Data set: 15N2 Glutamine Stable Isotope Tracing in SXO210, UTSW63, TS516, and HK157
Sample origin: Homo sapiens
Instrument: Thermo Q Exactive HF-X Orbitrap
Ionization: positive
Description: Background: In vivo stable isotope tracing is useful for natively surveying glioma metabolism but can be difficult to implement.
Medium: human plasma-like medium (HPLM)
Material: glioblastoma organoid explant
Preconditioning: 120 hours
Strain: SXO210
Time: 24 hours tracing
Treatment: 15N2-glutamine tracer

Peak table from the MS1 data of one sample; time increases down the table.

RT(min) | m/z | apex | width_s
8.94 | 346.008 | 5.4e5 | 13
8.94 | 212.089 | 2.3e5 | 9
8.94 | 276.118 | 8.0e4 | 8
8.94 | 141.995 | 6.6e4 | 15
8.94 | 212.070 | 5.5e4 | 48
8.94 | 252.144 | 5.1e4 | 6
8.94 | 239.148 | 4.6e4 | 11
8.94 | 113.107 | 4.6e4 | 7
8.94 | 341.016 | 4.0e4 | 10
8.94 | 151.096 | 3.9e4 | 11
8.95 | 79.990 | 3.0e5 | 21
8.95 | 93.045 | 1.3e5 | 22
8.95 | 340.018 | 8.2e4 | 10
8.95 | 198.097 | 7.4e4 | 8
8.95 | 315.067 | 7.1e4 | 23
8.95 | 228.231 | 5.0e4 | 22
8.95 | 301.042 | 3.8e4 | 8
8.97 | 302.062 | 2.6e5 | 13
8.97 | 421.171 | 1.2e5 | 15
8.97 | 214.010 | 8.7e4 | 5
8.97 | 582.058 | 7.9e4 | 6
8.97 | 337.184 | 5.3e4 | 15
8.97 | 299.061 | 5.3e4 | 11
8.99 | 284.052 | 4.9e5 | 11
8.99 | 285.049 | 1.8e5 | 11
8.99 | 198.037 | 1.6e5 | 8
8.99 | 105.042 | 1.5e5 | 29
8.99 | 303.059 | 1.3e5 | 10
8.99 | 189.073 | 6.4e4 | 22
8.99 | 207.972 | 5.4e4 | 11
8.99 | 138.066 | 4.7e4 | 24
9.01 | 171.149 | 1.4e6 | 41
9.01 | 560.076 | 3.1e5 | 11
9.01 | 324.044 | 2.0e5 | 18
9.01 | 404.086 | 9.0e4 | 7
9.01 | 367.990 | 7.9e4 | 9
9.01 | 304.160 | 6.7e4 | 10
9.01 | 175.089 | 5.7e4 | 34
9.01 | 134.081 | 3.8e4 | 8
9.03 | 359.005 | 2.3e5 | 11
